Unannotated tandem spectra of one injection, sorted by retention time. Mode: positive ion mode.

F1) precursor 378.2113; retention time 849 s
strong (>30%): 361.2407 360.2914 248.1433 115.1494 113.1172 99.0983 97.1296
medium (5-30%): 359.3866 343.2392 342.3098 320.3363 318.2304 231.0182 157.1035 155.2002 151.1359 142.0511 141.0388 137.0486 125.1300 123.1587 111.1419

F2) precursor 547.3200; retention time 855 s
strong (>30%): 530.3958 529.4770
medium (5-30%): 528.6589 512.3106 511.4021 503.3995 501.4387 489.3672 487.2436 485.5214 473.2915 470.4401 459.1878 447.1895 435.4041 417.3359 361.3882 305.3120 303.1777
weak (<5%): 471.4120 415.3148 357.1878

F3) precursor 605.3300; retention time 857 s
strong (>30%): 588.4346 587.5019 545.2979 475.2971
medium (5-30%): 586.6440 570.3293 569.1966 561.6608 547.5070 531.4031 529.4661 517.3680 505.5611 501.4779 491.3090 433.4085 431.3329 419.2845 417.3162 361.2054 295.2800 289.2256

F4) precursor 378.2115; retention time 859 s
strong (>30%): 361.2869 360.3486 157.1182 115.1079 99.0739
medium (5-30%): 343.3102 342.3138 318.1304 315.2729 248.2000 195.2263 183.2078 181.0666 155.0905 142.1565 141.1405 139.1413 137.1399 121.0566 113.0531 111.1207 95.1238

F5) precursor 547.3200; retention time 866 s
strong (>30%): 530.4316 529.4713
medium (5-30%): 538.5131 528.6672 512.3349 511.3134 503.3567 501.4587 489.3669 487.2640 485.4836 471.4098 459.4215 453.3392 417.3345 415.3322 403.2266 389.4128 373.3398 361.3179 343.2478 305.1647

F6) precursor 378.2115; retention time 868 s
strong (>30%): 361.1786 360.2536 248.0285 157.1718 123.0732 115.1538 113.0756 99.1296
medium (5-30%): 359.3591 343.2704 318.2181 315.2443 231.1456 195.1633 171.1884 155.0984 150.9590 141.1562 139.1536 111.1477 101.0582 95.1247

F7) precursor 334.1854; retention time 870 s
strong (>30%): 317.1915 316.2647 171.1671 101.1057
medium (5-30%): 299.1919 257.1780 215.1177 169.1522 167.0307 157.0582 155.1856 153.0750 149.1473 139.1281 131.0010 125.1652 123.1421 115.1454 113.0482 111.1270 99.0199 97.1363

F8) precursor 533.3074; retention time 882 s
strong (>30%): 524.8444 516.3176 515.4187 473.2271
medium (5-30%): 521.9199 514.5262 498.3009 497.4473 489.3478 487.3386 475.3649 471.4380 457.3126 445.3312 444.3730 429.1447 417.3183 403.2961 401.2635 345.2538 343.3054 271.1461

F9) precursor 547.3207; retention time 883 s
strong (>30%): 530.3836 529.4236
medium (5-30%): 528.5497 512.3594 510.7048 503.3506 501.3356 489.4850 488.8769 487.3317 485.4873 473.2933 459.3781 417.1699 415.2211 403.2345 347.1860 285.3433
weak (<5%): 449.2141 359.2503 305.2233 132.9729

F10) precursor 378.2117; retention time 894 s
strong (>30%): 361.2602 360.2815 318.1217 157.1327 141.0476 123.0847 115.1210 112.9617 99.0795 97.0709
medium (5-30%): 343.2264 332.9564 248.0852 159.1515 155.1805 142.1514 139.1392 137.1171 125.0581 111.1254 101.1319 95.0699

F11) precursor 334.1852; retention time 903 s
strong (>30%): 317.1177 316.2508 171.1598 101.1179
medium (5-30%): 299.0431 298.2337 274.2135 271.0548 215.2025 202.2434 187.1371 183.1012 169.1875 167.1994 165.0158 157.0557 149.1312 123.1116 115.1095 113.0718 111.1515 99.1266

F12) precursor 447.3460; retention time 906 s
strong (>30%): 431.2838 308.1892 307.1867 290.1345 289.1281 142.1568 141.1001 99.1108 85.0921
medium (5-30%): 430.3254 429.3863 413.1856 403.2823 318.2511 169.1356 167.0916 156.9670 149.1012 123.1237 113.1074 86.0956
weak (<5%): 439.6836

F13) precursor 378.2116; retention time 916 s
strong (>30%): 361.2289 360.2478 359.4346 318.1898 248.1581 157.1533 123.0440 115.0700 113.0252 99.0346 97.1305
medium (5-30%): 343.2650 342.4235 333.3995 320.3019 319.2383 289.2697 195.1841 141.0892 137.0721 109.1236 101.0418

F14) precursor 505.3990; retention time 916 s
strong (>30%): 505.4052 487.4704
medium (5-30%): 497.4918 496.8398 488.4423 486.7326 478.2566 470.4142 469.5612 461.3609 460.5440 459.3507 447.3022 445.3221 443.4382 417.3920 391.3119 375.2639 347.3241 335.2350 303.1927 253.1712

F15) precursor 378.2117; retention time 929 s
strong (>30%): 361.2318 360.3065 318.2256 248.1833 157.1091 115.1378 113.1098 111.1483 101.0990 99.0390
medium (5-30%): 359.3073 343.1021 231.2791 214.9637 209.2107 195.1692 142.1221 141.1411 137.1270 129.1729 125.0775 123.1190

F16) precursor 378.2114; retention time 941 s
strong (>30%): 361.1494 360.3200 359.2870 342.9663 123.1382 115.1308 99.0873
medium (5-30%): 363.1880 320.2943 318.1775 317.1737 315.2919 289.2430 248.2307 195.1967 171.1102 157.0730 152.0877 141.1263 113.0833 109.0942 101.1285

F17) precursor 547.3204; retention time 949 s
strong (>30%): 530.3638 529.4480
medium (5-30%): 528.6017 512.2912 511.4518 503.3553 501.4764 489.3296 487.1804 471.4042 459.3285 435.3614 417.1726 406.2666 361.2900 347.2654 346.1793 345.1598 341.2547 305.1931
weak (<5%): 473.3866 433.3911

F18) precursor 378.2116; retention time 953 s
strong (>30%): 361.1260 360.2856 157.0814 115.1121 113.0412 99.0757 97.0462
medium (5-30%): 359.2520 343.2869 334.3220 320.2403 318.0558 248.2411 231.0819 195.1119 155.0734 151.1221 141.1364 123.0921 111.1089 109.1445 101.0949

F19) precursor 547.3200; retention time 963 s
strong (>30%): 530.2995 529.4056 417.2567
medium (5-30%): 528.5601 512.3386 511.5531 503.5038 501.4344 489.1962 487.2306 485.4388 473.3189 471.4140 459.3595 447.3634 433.2419 415.3140 389.2534 359.1857 346.1590 345.0206 305.1870

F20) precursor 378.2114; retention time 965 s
strong (>30%): 361.3026 360.3076 359.4199 248.0794 156.9555 123.1365 115.1456 99.0649
medium (5-30%): 343.3270 342.4123 332.2733 318.1785 317.3890 195.2416 159.1659 155.1520 142.1346 141.1459 111.0630 109.1403 95.1135 85.0032

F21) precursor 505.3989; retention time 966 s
strong (>30%): 505.3941 487.4030
medium (5-30%): 496.9148 488.3900 486.5246 470.3635 469.4690 461.3300 447.3593 446.3464 445.2343 443.4709 431.4064 417.3024 393.2988 391.3479 375.1299 361.2615 335.2805 300.1804 277.2210
weak (<5%): 302.2566

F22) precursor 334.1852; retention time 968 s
strong (>30%): 317.2002 316.2407 215.1298 171.1127 113.0275 97.1331
medium (5-30%): 299.2560 276.1529 274.1194 271.1898 257.1975 183.2379 180.1897 169.1320 167.2019 157.1053 149.1712 131.0074 123.0709 109.0379 101.0703 99.0571

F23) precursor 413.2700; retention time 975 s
strong (>30%): 413.2724
medium (5-30%): 395.2656 313.1305 301.1458
weak (<5%): 396.2527 394.4283 377.3065 367.3415 355.1652 353.2338 339.1749 325.2639 295.2269 283.1925 281.1339 269.2451 255.2156 237.1160 223.0777 209.1053 189.1156 171.0550

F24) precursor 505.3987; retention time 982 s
strong (>30%): 505.3912 487.4043 445.2703
medium (5-30%): 496.7629 488.3106 486.5485 470.4208 469.4327 461.4348 460.7555 459.4258 447.3648 429.3590 417.3254 405.2689 403.3034 391.2558 375.3210 373.3261 319.2141 291.1823 123.0756

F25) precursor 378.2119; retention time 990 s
strong (>30%): 361.2250 360.3140 318.3004 248.0791 157.0836 123.0744 115.1487 113.0633 101.0800 99.0491 97.0723
medium (5-30%): 343.2061 342.3255 316.2437 315.2833 301.1500 290.3286 151.1600 141.1287 139.0679 111.0294 95.1141

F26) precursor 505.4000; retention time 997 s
strong (>30%): 487.4337
medium (5-30%): 496.5984 488.4117 486.7324 470.2736 469.4234 461.3505 460.4758 459.2388 447.2564 445.3649 443.3395 431.3120 417.2298 405.3480 401.0103 375.3337 359.2249 345.2082 333.1354 319.2364 300.2620

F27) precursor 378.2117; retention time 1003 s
strong (>30%): 361.1530 360.2692 318.2605 248.0986 157.0514 141.0401 123.0019 115.0614 113.0623 111.1472 97.0714
medium (5-30%): 359.3719 334.3040 332.2533 195.0907 165.1701 155.1283 153.0529 142.0345 137.1459 109.1239 95.0755

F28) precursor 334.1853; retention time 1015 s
strong (>30%): 317.1268 316.1441
medium (5-30%): 306.2767 299.1502 298.2657 274.2541 267.2307 259.1359 215.2490 171.1895 169.1081 167.1571 157.1213 155.1212 149.0994 115.0335 113.1357 111.0840 101.0922 99.1194 97.0856 95.1281

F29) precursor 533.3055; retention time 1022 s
strong (>30%): 524.9062 516.3205 515.4159 473.3583
medium (5-30%): 514.3799 498.3200 497.4088 475.4149 459.1056 445.4089 433.1489 419.1945 417.3116 403.3391 347.1871 346.3247 307.3180 291.2764 273.1990 255.1170 227.1398 123.1133

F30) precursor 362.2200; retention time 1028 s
strong (>30%): 345.2320
medium (5-30%): 344.2680 343.3186 327.2774 317.0188 157.1643 141.1531 123.0564 115.1432 113.0388 111.1326 101.1307 99.0872 97.0448
weak (<5%): 302.2512 288.3488 285.2106 243.1340 232.2272 181.1768 139.1501 127.0895

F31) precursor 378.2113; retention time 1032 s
strong (>30%): 361.2551 360.1135 248.2449 115.1083
medium (5-30%): 343.2176 333.9499 319.3791 318.2511 290.2702 289.2207 231.2286 171.1620 157.1306 155.1684 137.1337 131.0815 123.0990 113.1494 111.0878 109.1251 95.0093 85.1180

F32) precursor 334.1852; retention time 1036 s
strong (>30%): 317.1525 316.1979
medium (5-30%): 299.2510 298.2226 276.2631 274.1931 259.0736 257.2188 243.2500 241.2239 215.1263 171.0642 169.0795 157.1280 148.9578 139.1658 123.1159 115.1287 113.0587 111.1466 109.0738 101.0949

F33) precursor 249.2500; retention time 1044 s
strong (>30%): 132.1134
medium (5-30%): 231.1687 118.1132
weak (<5%): 207.1979 203.2150 189.1716

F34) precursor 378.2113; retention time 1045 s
strong (>30%): 361.2386 360.2947 115.1397 99.0297 97.1316
medium (5-30%): 359.3091 343.2800 320.1162 319.2587 318.2591 315.2167 248.1886 195.1985 171.1092 157.1168 141.1468 127.0952 123.1070 113.1160 111.1032 109.1216 95.0708

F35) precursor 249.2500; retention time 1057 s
strong (>30%): 132.1732
medium (5-30%): 231.1330 118.1359
weak (<5%): 207.1994 203.1629 189.2107

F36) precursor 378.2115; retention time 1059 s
strong (>30%): 361.2317 360.3109 99.0571 97.0899
medium (5-30%): 359.2460 343.2652 319.1867 318.1801 315.1846 290.2039 248.2358 209.2632 195.1222 171.1889 157.1565 153.1219 142.0891 141.0540 123.1362 113.0714 111.1108 101.0739

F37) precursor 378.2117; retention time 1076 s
strong (>30%): 361.1771 360.2745 157.0606 115.0953 99.0947
medium (5-30%): 359.3506 343.3199 342.3131 332.2691 320.2916 318.2505 287.2055 248.1534 247.2646 231.1725 203.1967 171.1085 141.1067 123.0828 113.1002 111.0873 95.1179

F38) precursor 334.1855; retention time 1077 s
strong (>30%): 317.1818 316.2012 97.0628
medium (5-30%): 299.1316 292.0575 288.1614 215.1881 204.1630 187.1373 171.1417 169.1837 167.1812 157.1528 149.1198 141.1345 131.0142 123.1287 115.1078 113.0695 109.0627 101.1024 99.1031

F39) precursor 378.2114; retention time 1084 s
strong (>30%): 361.3244 360.3730 157.1010 99.0672
medium (5-30%): 359.3674 343.2606 318.3015 289.3182 248.2587 195.1881 191.1628 181.2319 177.1938 159.0962 155.0909 142.1836 141.1271 123.1437 113.1497 111.1387 101.0776 95.1293

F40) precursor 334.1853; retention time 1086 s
strong (>30%): 317.1047 316.1569 215.1680 171.1771 157.1162 149.1365 109.0901 101.1163 97.1293
medium (5-30%): 325.9287 299.2342 276.1917 274.2397 257.2131 203.2159 169.1096 167.0428 155.2014 139.1729 115.0778 113.1213 99.0727

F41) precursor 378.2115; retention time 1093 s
strong (>30%): 361.2493 360.2765 359.4255 248.2603 157.0800 115.1186 99.0290 97.1290
medium (5-30%): 369.7266 343.3018 320.2228 318.2220 195.1724 159.1578 154.9646 141.1039 137.1610 123.0899 113.1378 111.0331 101.0748 95.1261

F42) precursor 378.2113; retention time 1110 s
strong (>30%): 361.1948 360.3061 317.9872 248.1742 157.0560 123.1160 115.1132 113.0627 99.0289
medium (5-30%): 359.2529 343.1525 320.1593 319.1235 195.2139 155.0705 141.0370 111.1312 109.1367 101.0165 97.1159 95.0496 84.9584

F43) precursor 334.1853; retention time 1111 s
strong (>30%): 317.1476 316.1414 171.2144
medium (5-30%): 299.1091 298.2064 276.3149 274.2798 271.2259 215.0523 169.1623 157.1420 155.0421 148.9820 141.1760 131.0579 123.1327 115.1142 113.1454 111.1378 109.0836 101.1324 99.0858

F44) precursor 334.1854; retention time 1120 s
strong (>30%): 317.1534 316.1733 99.1073
medium (5-30%): 299.1571 298.3495 292.2725 274.1722 215.2019 203.2469 171.2137 169.1604 167.1813 157.1137 149.1538 141.0950 139.1359 131.0671 123.1595 115.0783 113.1464 111.0352 95.1313

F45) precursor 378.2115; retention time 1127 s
strong (>30%): 361.2741 360.2684 248.1882 157.1140 115.1211 113.1058 99.0666 97.0884
medium (5-30%): 343.2658 336.2562 332.2619 320.3583 319.3579 318.0235 315.2639 231.1162 195.2516 141.1603 137.1199 111.1465 95.1290 85.0839

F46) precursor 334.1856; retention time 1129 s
strong (>30%): 317.1266 316.2806
medium (5-30%): 306.2055 299.2360 276.2670 274.2395 271.0677 215.2018 203.2577 171.0732 169.1914 167.1445 157.1617 149.1204 139.1140 123.0597 115.0902 111.1002 109.1407 101.1311 99.0875 97.1363

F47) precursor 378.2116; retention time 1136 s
strong (>30%): 361.2300 360.2562 248.1439 157.1195 113.0184 99.1240
medium (5-30%): 359.4156 343.0976 341.9173 318.3187 290.2551 231.0986 195.2265 159.1391 155.1870 141.1145 137.1605 123.1405 115.0670 111.1147 100.9983 95.0760

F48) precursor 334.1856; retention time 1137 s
strong (>30%): 317.1826 316.3654 169.1053 109.0562
medium (5-30%): 315.6848 299.1857 292.2102 276.2321 274.1671 271.1975 215.2584 203.1946 171.0890 167.0859 157.1053 149.0957 138.9347 123.1466 115.1012 113.0055 101.0875 99.1250

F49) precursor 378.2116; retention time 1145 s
strong (>30%): 361.1875 360.2695 343.2191 318.1688 248.1776 157.0770 115.1406 113.1142 99.0731
medium (5-30%): 359.4022 342.2355 332.3685 320.3176 311.3313 290.2395 195.1190 142.1418 141.1107 137.0635 125.0842 123.0799 97.0841

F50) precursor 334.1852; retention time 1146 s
strong (>30%): 317.1773 316.2230 171.0948 101.0863
medium (5-30%): 306.3138 299.1810 298.2253 276.2450 274.1894 271.2044 215.1512 183.0774 169.0477 167.0655 157.1346 149.1487 114.9625 113.1040 111.1489 109.1124 99.1135 96.9901

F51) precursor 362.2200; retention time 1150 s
strong (>30%): 345.2397 344.3362
medium (5-30%): 327.2332 326.2808 317.3292 302.1198 299.2230 285.1345 215.1719 156.9974 141.1782 114.9997 113.0342 101.0755 99.1130 97.1030 95.1116
weak (<5%): 260.1991 243.2955 185.2025 181.1862 151.1784

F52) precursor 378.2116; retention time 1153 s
strong (>30%): 361.2549 360.3063 318.1015 248.1692 115.1124
medium (5-30%): 359.2439 343.1580 342.3556 320.3032 289.2580 231.2220 213.1216 171.1725 158.9306 157.1254 142.1023 141.0554 137.1611 123.1671 113.1086 101.1402 95.1226

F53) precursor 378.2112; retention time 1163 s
strong (>30%): 361.3049 360.3253 359.4346 99.0519
medium (5-30%): 343.2419 342.2856 336.2614 334.3056 332.3471 320.2321 319.1150 318.2322 301.2554 248.2146 195.1385 159.1013 157.1158 155.1334 141.0310 115.0750 113.1292 111.0895

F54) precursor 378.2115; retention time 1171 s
strong (>30%): 361.3026 360.3307 99.0593 97.1301
medium (5-30%): 359.4009 350.2480 343.3012 320.3287 318.1982 252.2486 248.2617 247.2381 231.0107 195.1483 157.1433 155.1734 141.1590 125.0774 123.1180 115.1415 111.0858 101.0410

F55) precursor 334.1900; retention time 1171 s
strong (>30%): 316.1897 215.1282 169.0854 131.0697 123.0802 115.0751 113.0594 101.0596 99.0436 97.0643
medium (5-30%): 320.9709 316.2273 299.6713 216.8742 177.1284 155.1083 147.9989 125.9455 115.8888 114.0340 109.0653

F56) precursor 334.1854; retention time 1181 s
strong (>30%): 317.1394 316.2204
medium (5-30%): 306.3333 299.1221 276.3058 274.1777 271.1439 257.1703 215.1621 187.1320 171.1065 169.0841 167.1179 157.0791 123.1165 115.1098 113.1418 111.1345 109.0585 101.0878 99.0599 97.1028

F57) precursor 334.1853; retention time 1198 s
strong (>30%): 317.1469 316.1939
medium (5-30%): 299.2980 292.2332 274.0955 271.3152 215.1934 202.2123 187.1718 171.0561 169.1772 167.1313 157.1459 149.1640 141.0706 131.1138 115.1245 113.0621 111.1361 109.0383 101.1151 99.1353

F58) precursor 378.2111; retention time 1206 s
strong (>30%): 361.2524 360.3243 157.0988 123.1352 115.0951 99.0718
medium (5-30%): 343.1573 320.2392 319.2668 318.1158 311.2705 248.2323 195.1905 141.1146 137.0980 125.1362 113.0643 111.0999 101.1116 97.1057 95.1296 85.0786

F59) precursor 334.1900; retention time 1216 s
strong (>30%): 317.1445 316.2316 215.2005 171.1378 115.1348 97.0876
medium (5-30%): 306.1771 299.1741 292.1575 275.1068 274.1841 204.1291 169.1351 167.1666 157.0966 149.1235 139.1012 131.0808 113.0922 111.0753 101.0863 99.1383

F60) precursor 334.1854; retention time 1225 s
strong (>30%): 317.1856 316.2225 113.1273
medium (5-30%): 299.1637 298.2705 292.3150 276.1425 274.1508 215.2300 203.2158 187.1744 171.2097 169.1356 167.1149 157.0986 149.0545 139.1005 131.0641 127.1274 111.1418 99.0965 97.0008

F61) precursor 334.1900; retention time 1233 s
strong (>30%): 316.1874 215.1273 169.0854 157.0847 149.0586 141.0898 131.0703 123.0805 115.0748 113.0593 109.0644 101.0593 99.0435 97.0643
medium (5-30%): 316.2294 274.1790 184.9941 127.0746 124.8542 111.0803 109.1011 93.9040

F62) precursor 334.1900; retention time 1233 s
strong (>30%): 317.1177 316.2216 215.1576
medium (5-30%): 299.2872 292.3004 290.0451 276.2357 274.2077 204.1516 171.1776 169.1367 157.2053 149.1015 141.1542 131.0210 125.0975 113.1201 111.0988 109.1262 101.1000 99.1159 97.0923

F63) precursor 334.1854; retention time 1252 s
strong (>30%): 317.1113 316.2219
medium (5-30%): 299.1926 276.2617 274.1585 271.2292 257.1255 215.2201 206.1637 203.2330 171.1345 169.1700 167.1333 157.0747 149.1369 123.1666 115.1023 113.0609 109.1314 101.1240 99.1268 97.0614

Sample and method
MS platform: LTQ Velos ETD
Study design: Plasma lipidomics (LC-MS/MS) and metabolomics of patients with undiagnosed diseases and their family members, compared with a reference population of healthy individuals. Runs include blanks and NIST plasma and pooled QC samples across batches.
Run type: blank
Method: LC-MS/MS lipidomics, positive mode
Study: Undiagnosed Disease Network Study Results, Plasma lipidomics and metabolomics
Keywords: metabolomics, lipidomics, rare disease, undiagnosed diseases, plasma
